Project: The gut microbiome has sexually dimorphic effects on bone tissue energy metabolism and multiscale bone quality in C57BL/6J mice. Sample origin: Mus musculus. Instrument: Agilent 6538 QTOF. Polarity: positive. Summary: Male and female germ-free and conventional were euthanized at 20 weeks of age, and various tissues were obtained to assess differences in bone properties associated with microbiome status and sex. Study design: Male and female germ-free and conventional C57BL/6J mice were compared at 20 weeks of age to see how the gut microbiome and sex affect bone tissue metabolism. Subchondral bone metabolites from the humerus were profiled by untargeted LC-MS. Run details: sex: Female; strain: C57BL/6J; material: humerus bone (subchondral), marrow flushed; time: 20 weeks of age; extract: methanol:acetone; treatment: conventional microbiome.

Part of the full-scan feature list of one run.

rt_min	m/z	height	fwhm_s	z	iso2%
20.89	138.097	1.9e3	18	-	-
20.89	267.113	1.0e3	18	-	-
20.91	295.188	1.2e3	7	-	-
20.91	1543.935	1.2e3	25	-	-
20.93	204.884	1.2e3	14	-	-
20.96	123.966	5.8e3	10	-	-
20.96	139.002	1.7e3	10	-	-
20.96	425.210	1.7e3	16	-	-
20.96	150.933	1.5e3	15	-	-
20.98	120.964	6.1e3	29	-	-
20.98	142.974	3.4e3	37	-	-
20.98	178.024	1.7e3	29	-	-
21.00	130.998	4.1e3	135	-	-
21.00	244.910	2.7e3	22	-	-
21.00	158.959	2.2e3	69	-	-
21.00	138.961	1.8e3	25	-	-
21.00	240.958	1.6e3	7	-	-
21.03	114.955	3.4e3	14	-	-
21.03	158.976	2.9e3	22	-	-
21.03	126.965	2.3e3	38	-	-
21.03	102.088	1.1e3	15	-	-
21.05	176.926	4.0e3	139	-	-
21.05	117.931	2.9e3	183	-	-
21.07	111.943	2.2e3	27	-	-
21.07	150.912	1.5e3	15	-	-
21.09	111.940	2.3e3	10	-	-
21.09	138.101	1.8e3	14	-	-
21.09	124.986	1.1e3	11	-	-
21.12	134.891	2.3e3	19	-	-
21.12	105.940	1.6e3	11	-	-
21.14	214.915	3.2e3	25	-	-
21.14	114.985	1.3e3	16	-	-
21.16	130.982	2.6e3	30	-	-
21.18	126.062	1.5e3	29	-	-
21.18	144.062	1.2e3	25	-	-
21.18	128.069	1.1e3	10	-	-
21.21	146.077	2.9e3	23	-	-
21.21	149.901	2.1e3	16	-	-
21.21	149.021	1.7e3	19	-	-
21.21	240.953	1.2e3	14	-	-
21.23	99.998	1.0e3	11	-	-
21.25	134.988	2.0e3	150	-	-
21.25	381.291	1.7e3	42	-	-
21.25	239.234	1.3e3	37	-	-
21.25	247.124	8.8e2	15	-	-
21.28	269.129	1.7e3	19	-	-
21.28	295.188	1.7e3	29	-	-
21.28	425.210	1.5e3	29	-	-
21.28	267.261	1.3e3	11	-	-
21.30	285.271	3.8e3	31	-	-
21.30	413.261	3.5e3	38	-	-
21.30	114.955	2.0e3	7	-	-
21.32	285.276	3.9e3	31	-	-
21.32	125.984	1.4e3	19	-	-
21.32	266.170	1.2e3	11	-	-
21.32	124.036	1.1e3	10	-	-
21.32	279.223	7.7e2	15	-	-
21.34	231.905	1.3e3	11	-	-
21.34	265.881	7.8e2	14	-	-
21.37	137.106	1.4e3	7	-	-
21.37	250.174	1.4e3	60	-	-
21.37	245.127	1.3e3	16	-	-
21.37	109.099	1.1e3	27	-	-
21.37	369.345	9.7e2	15	-	-
21.39	120.968	2.2e3	11	-	-
21.39	112.046	9.9e2	11	-	-
21.41	305.154	2.1e3	46	-	-
21.41	258.247	1.0e3	8	-	-
21.41	116.102	9.2e2	11	-	-
21.43	217.097	5.4e3	14	-	-
21.43	301.134	2.0e3	166	-	-
21.46	248.893	9.9e2	11	-	-
21.48	115.956	1.8e3	10	-	-
21.48	114.951	1.6e3	12	-	-
21.50	132.099	1.6e3	33	-	-
21.50	114.088	1.3e3	35	-	-
21.50	124.036	8.6e2	18	-	-
21.53	100.074	1.7e3	95	-	-
21.53	111.940	1.6e3	15	-	-
21.53	226.173	9.1e2	16	-	-
21.55	297.164	1.7e3	31	-	-
21.55	142.970	1.6e3	11	-	-
21.57	288.918	1.1e3	12	-	-
21.57	414.832	7.0e2	10	-	-
21.59	328.860	1.1e3	20	-	-
21.59	133.924	1.1e3	15	-	-
21.62	114.955	1.5e3	14	-	-
21.62	110.067	1.3e3	26	-	-
21.62	110.056	1.3e3	10	-	-
21.62	105.068	1.1e3	14	-	-
21.64	353.263	3.6e3	109	-	-
21.66	291.187	1.6e3	49	-	-
21.66	245.133	1.2e3	12	-	-
21.66	226.152	8.8e2	12	-	-
21.68	262.918	8.8e2	16	-	-
21.68	273.160	7.7e2	8	-	-
21.71	172.093	1.4e3	29	-	-
21.73	111.943	1.8e3	15	-	-
21.73	120.983	1.1e3	11	-	-
21.73	362.897	1.1e3	10	-	-
21.73	369.345	1.0e3	10	-	-
21.73	319.219	8.2e2	14	-	-
21.73	331.204	6.9e2	7	-	-
21.75	217.097	5.4e3	18	-	-
21.75	142.945	2.3e3	18	-	-
21.75	126.957	2.0e3	25	-	-
21.75	267.113	1.9e3	49	-	-
21.77	158.959	2.1e3	27	-	-
21.77	148.089	1.5e3	11	-	-
21.80	285.276	1.9e3	11	-	-
21.80	148.093	1.4e3	12	-	-
21.80	790.547	8.0e2	15	-	-
21.82	172.089	1.4e3	11	-	-
21.82	226.158	1.2e3	8	-	-
21.87	335.872	2.2e3	14	-	-
21.87	114.088	1.3e3	11	-	-
21.89	184.883	1.5e3	8	-	-
21.93	148.110	2.1e3	29	-	-
21.96	395.830	1.8e3	19	-	-
21.96	297.164	1.7e3	15	-	-
21.96	126.062	1.2e3	11	-	-
21.96	426.767	1.2e3	15	-	-
21.98	334.879	2.0e3	29	-	-
22.00	621.746	2.0e3	18	-	-
22.00	249.904	1.9e3	25	-	-
22.00	132.063	1.7e3	18	-	-
22.00	366.816	1.5e3	12	-	-
22.00	453.786	1.5e3	18	-	-
22.00	650.763	1.3e3	10	-	-
22.02	308.853	5.3e3	11	-	-
22.02	368.811	2.5e3	14	-	-
22.02	362.897	2.3e3	15	-	-
22.02	505.829	2.3e3	14	-	-
22.02	252.893	1.9e3	10	-	-
22.02	563.787	1.9e3	15	-	-
22.02	451.788	1.8e3	18	-	-
22.02	706.718	1.2e3	10	-	-
22.02	509.747	1.2e3	12	-	-
22.05	335.872	4.3e3	11	-	-
22.05	310.855	3.3e3	20	-	-
22.05	225.875	1.9e3	23	-	-
22.05	337.870	1.9e3	14	-	-
22.05	538.761	1.6e3	12	-	-
22.05	565.788	1.5e3	10	-	-
22.07	362.890	2.6e3	19	-	-
22.07	281.839	2.5e3	22	-	-
22.07	420.853	2.4e3	18	-	-
22.07	623.742	2.2e3	12	-	-
22.07	480.811	1.5e3	12	-	-
22.07	252.898	1.5e3	20	-	-
22.07	596.724	1.5e3	15	-	-
22.07	511.743	1.4e3	14	-	-
22.07	708.717	1.3e3	8	-	-
22.09	250.900	4.9e3	22	-	-
22.09	277.917	3.9e3	15	-	-
22.09	165.922	3.4e3	20	-	-
22.09	148.105	2.3e3	5	-	-
22.09	123.054	1.5e3	11	-	-
22.09	590.801	1.5e3	14	-	-
22.09	447.872	1.4e3	11	-	-
22.09	705.573	1.3e3	11	-	-
22.12	308.859	4.4e3	19	-	-
22.12	192.941	4.2e3	20	-	-
22.12	393.833	2.5e3	18	-	-
22.12	478.807	2.5e3	16	-	-
22.12	223.878	2.5e3	26	-	-
22.12	283.833	2.4e3	22	-	-
22.12	116.102	2.2e3	37	-	-
22.12	536.769	1.6e3	18	-	-
22.14	318.884	1.5e3	12	-	-
22.16	184.887	4.9e3	11	-	-
22.16	124.412	3.3e3	14	-	-
22.16	114.088	1.8e3	16	-	-
22.16	338.337	1.7e3	25	-	-
22.16	386.873	1.7e3	20	-	-
22.18	124.365	4.0e3	16	-	-
22.18	133.072	3.0e3	16	-	-
22.18	158.066	2.5e3	15	-	-
22.18	124.567	2.3e3	10	-	-
22.21	192.155	5.7e3	336	-	-
22.21	260.925	1.5e3	7	-	-
22.23	124.400	3.7e3	11	-	-
22.23	124.458	3.0e3	12	-	-
22.25	174.143	3.6e3	65	-	-
22.25	161.101	3.1e3	20	-	-
22.25	262.129	2.6e3	25	-	-
22.25	172.089	2.3e3	27	-	-
22.25	231.058	1.8e3	10	-	-
22.27	175.118	2.5e3	34	-	-
22.27	116.106	1.9e3	14	-	-
22.27	165.135	1.8e3	12	-	-
22.27	301.895	1.6e3	10	-	-
22.27	355.279	1.6e3	14	-	-
22.30	245.133	3.9e3	53	-	-
22.30	215.083	2.4e3	25	-	-
22.30	427.839	1.7e3	10	-	-
22.32	437.183	7.8e3	46	-	-
22.32	259.108	2.6e3	35	-	-
22.32	233.906	2.6e3	25	-	-
22.32	208.886	2.5e3	20	-	-
22.32	189.134	1.8e3	14	-	-
22.32	399.305	1.4e3	11	-	-
22.34	437.190	8.9e3	35	-	-
22.34	245.095	4.3e3	50	-	-
22.34	273.160	2.0e3	11	-	-
22.39	453.164	2.4e3	14	-	-
22.39	522.586	2.0e3	7	-	-
22.39	641.825	2.0e3	8	-	-
22.39	379.907	1.8e3	10	-	-
22.41	184.883	8.2e3	18	-	-
22.41	206.890	3.6e3	40	-	-
22.41	505.852	2.1e3	18	-	-
22.41	133.956	2.1e3	12	-	-
22.43	438.187	2.4e3	7	-	-
22.43	213.139	2.4e3	19	-	-
22.46	289.119	3.3e3	49	-	-
22.46	349.176	2.6e3	30	-	-
22.46	124.446	1.7e3	14	-	-
22.46	332.325	1.7e3	12	-	-
22.48	311.923	2.0e3	33	-	-
22.50	134.016	3.1e3	44	-	-
22.50	709.810	3.0e3	18	-	-
22.50	124.229	2.9e3	19	-	-
22.50	410.854	2.3e3	8	-	-
22.52	550.620	4.8e3	50	-	-
22.52	437.867	3.0e3	41	-	-
22.52	389.243	2.4e3	27	-	-
22.55	175.030	2.6e3	26	-	-
22.55	368.417	2.5e3	20	-	-
22.55	625.863	2.4e3	14	-	-
22.55	421.896	2.1e3	14	-	-
22.57	184.883	6.9e3	19	-	-
22.59	515.882	3.2e3	50	-	-
22.59	331.204	2.6e3	64	-	-
22.61	447.901	4.2e3	40	-	-
22.61	666.822	3.0e3	11	-	-
22.61	369.880	2.7e3	27	-	-
22.61	268.257	2.1e3	20	-	-
22.64	573.840	2.7e3	42	-	-
22.64	412.844	2.1e3	19	-	-
22.66	336.918	7.3e3	12	-	-
22.66	505.860	2.3e3	14	-	-
22.68	336.925	6.0e3	20	-	-
22.68	284.907	4.0e3	63	-	-
22.68	557.874	2.6e3	25	-	-
22.71	583.873	3.2e3	41	-	-
22.71	379.913	2.9e3	46	-	-
22.73	162.047	3.4e3	37	-	-
22.73	227.158	2.4e3	37	-	-
22.75	693.843	2.8e3	20	-	-
22.77	162.996	3.7e3	42	-	-
22.77	614.810	2.8e3	61	-	-
22.80	122.160	3.7e3	41	-	-
22.80	126.089	2.1e3	15	-	-
22.80	752.785	2.1e3	11	-	-
22.82	744.848	4.4e3	16	-	-
22.82	124.218	2.3e3	12	-	-
22.84	135.102	3.2e3	22	-	-
22.84	546.823	2.6e3	60	-	-
22.86	104.104	6.5e3	117	-	-
22.86	666.831	3.4e3	10	-	-
22.86	410.847	3.1e3	23	-	-
22.86	625.854	2.5e3	35	-	-
22.89	598.842	4.6e3	99	-	-
22.89	530.855	3.3e3	61	-	-
22.89	354.892	2.6e3	19	-	-
22.89	1006.768	2.0e3	10	-	-
22.89	872.808	1.8e3	11	-	-
22.91	404.905	6.1e3	7	-	-
22.91	651.855	3.2e3	63	-	-
22.91	913.778	2.3e3	29	-	-
22.93	818.770	2.9e3	52	-	-
22.93	354.886	2.7e3	15	-	-
22.96	217.097	9.7e3	10	-	-
22.96	336.925	8.5e3	14	-	-
22.96	368.417	2.7e3	30	-	-
22.96	1074.744	2.1e3	15	-	-
22.98	447.894	3.4e3	23	-	-
22.98	886.759	2.8e3	68	-	-
22.98	845.789	2.8e3	42	-	-
22.98	684.795	2.3e3	15	-	-
23.00	802.797	2.9e3	79	-	-
23.00	478.838	2.6e3	14	-	-
23.02	268.958	3.5e3	79	-	-
23.02	750.783	3.2e3	59	-	-
23.05	488.867	8.5e3	117	-	-
23.05	124.191	2.0e3	10	-	-
23.05	124.256	1.9e3	10	-	-
23.07	116.102	3.4e3	12	-	-
23.07	734.812	2.6e3	57	-	-
23.07	1022.732	2.4e3	12	-	-
23.07	138.150	2.1e3	7	-	-
23.09	336.918	9.1e3	8	-	-
23.09	352.890	8.6e3	110	-	-
23.09	954.744	2.4e3	35	-	-
23.09	761.829	2.1e3	25	-	-
23.11	490.861	3.5e3	46	-	-
23.11	666.831	3.0e3	20	-	-
23.14	404.912	8.3e3	20	-	-
23.14	289.119	2.9e3	31	-	-
23.16	133.956	2.5e3	7	-	-
23.18	422.875	4.2e3	121	-	-
23.18	245.095	3.4e3	23	-	-
23.18	682.794	3.1e3	54	-	-
23.18	124.272	2.1e3	11	-	-
23.21	289.155	3.5e3	114	-	-
23.21	938.771	3.2e3	94	-	-
23.23	336.918	8.2e3	41	-	-
23.25	175.030	2.5e3	31	-	-
23.27	1074.747	3.1e3	46	-	-
23.27	474.934	2.9e3	26	-	-
23.27	389.243	1.9e3	12	-	-
23.30	1304.703	2.0e3	12	-	-
23.32	104.958	3.9e3	75	-	-
23.32	162.992	3.4e3	26	-	-
23.32	431.913	2.4e3	5	-	-
23.34	870.783	3.1e3	79	-	-
23.34	295.087	2.4e3	19	-	-
23.36	354.892	2.6e3	22	-	-
23.39	226.152	8.9e3	80	-	-
23.39	666.822	3.7e3	46	-	-
23.41	556.856	8.4e3	87	-	-
23.43	472.898	8.3e3	110	-	-
23.45	515.882	3.0e3	31	-	-
23.48	122.160	4.0e3	45	-	-
23.50	896.785	7.4e3	106	-	-
23.50	964.773	5.8e3	99	-	-
23.50	176.062	3.4e3	86	-	-
23.50	786.826	3.0e3	35	-	-
23.52	583.873	2.6e3	27	-	-
23.55	431.913	3.4e3	61	-	-
23.59	922.799	3.0e3	80	-	-
23.59	872.820	2.7e3	38	-	-
23.59	818.770	2.4e3	14	-	-
23.59	1142.731	2.2e3	16	-	-
23.61	626.838	3.6e3	117	-	-
23.61	1152.761	2.7e3	37	-	-
23.61	1043.790	2.1e3	22	-	-
23.64	828.802	8.3e3	108	-	-
23.64	694.824	3.7e3	110	-	-
23.64	854.813	3.5e3	112	-	-
23.64	839.831	3.2e3	71	-	-
23.66	139.117	4.4e3	86	-	-
23.66	762.809	3.8e3	99	-	-
23.66	1006.757	3.0e3	49	-	-
23.66	1084.777	3.0e3	63	-	-
23.66	1382.721	3.0e3	56	-	-
23.66	133.956	2.9e3	27	-	-
23.66	1304.707	2.6e3	20	-	-
23.68	948.803	4.6e3	72	-	-
23.68	1236.720	3.5e3	82	-	-
23.68	635.874	2.7e3	23	-	-
23.68	940.806	2.4e3	20	-	-
23.70	1110.775	7.7e3	65	-	-
23.70	134.016	3.4e3	19	-	-
23.70	991.790	3.3e3	89	-	-
23.70	990.787	2.8e3	53	-	-
23.73	1042.790	8.6e3	75	-	-
23.73	744.839	7.7e3	8	-	-
23.73	1246.746	5.6e3	50	-	-
23.73	880.817	4.9e3	68	-	-
23.73	812.830	4.1e3	102	-	-
23.73	898.785	3.3e3	59	-	-
23.73	1220.750	2.8e3	19	-	-
23.75	437.183	5.8e3	53	-	-
23.75	1016.789	3.7e3	80	-	-
23.75	830.796	3.6e3	74	-	-
23.75	558.852	3.2e3	95	-	-
23.75	567.882	3.0e3	46	-	-
23.75	786.826	2.9e3	23	-	-
23.77	1178.759	6.2e3	63	-	-
23.77	1032.761	5.4e3	97	-	-
23.77	1100.747	4.8e3	80	-	-
23.77	1168.733	4.3e3	83	-	-
23.77	923.806	2.8e3	104	-	-
23.80	907.817	3.0e3	45	-	-
23.80	227.037	2.6e3	18	-	-
23.80	975.804	2.5e3	23	-	-
23.80	746.881	2.5e3	26	-	-
23.82	1314.731	3.6e3	48	-	-
23.82	771.845	3.2e3	75	-	-
23.82	1059.784	2.3e3	8	-	-
23.84	703.855	3.4e3	67	-	-
23.86	490.861	2.7e3	25	-	-
23.86	966.771	2.5e3	29	-	-
23.91	635.874	2.7e3	23	-	-
23.93	447.894	2.7e3	42	-	-
23.95	217.103	9.6e3	45	-	-
23.95	744.839	6.1e3	40	-	-
23.98	198.125	4.4e3	117	-	-
23.98	651.855	3.2e3	19	-	-
24.02	162.996	5.1e3	26	-	-
24.02	389.243	2.4e3	8	-	-
24.07	556.848	7.0e3	10	-	-
24.07	583.873	2.9e3	22	-	-
24.07	718.835	2.4e3	10	-	-
24.07	1006.759	2.2e3	8	-	-
24.09	610.902	2.1e3	8	-	-
24.11	666.822	2.3e3	20	-	-
24.11	814.864	2.1e3	8	-	-
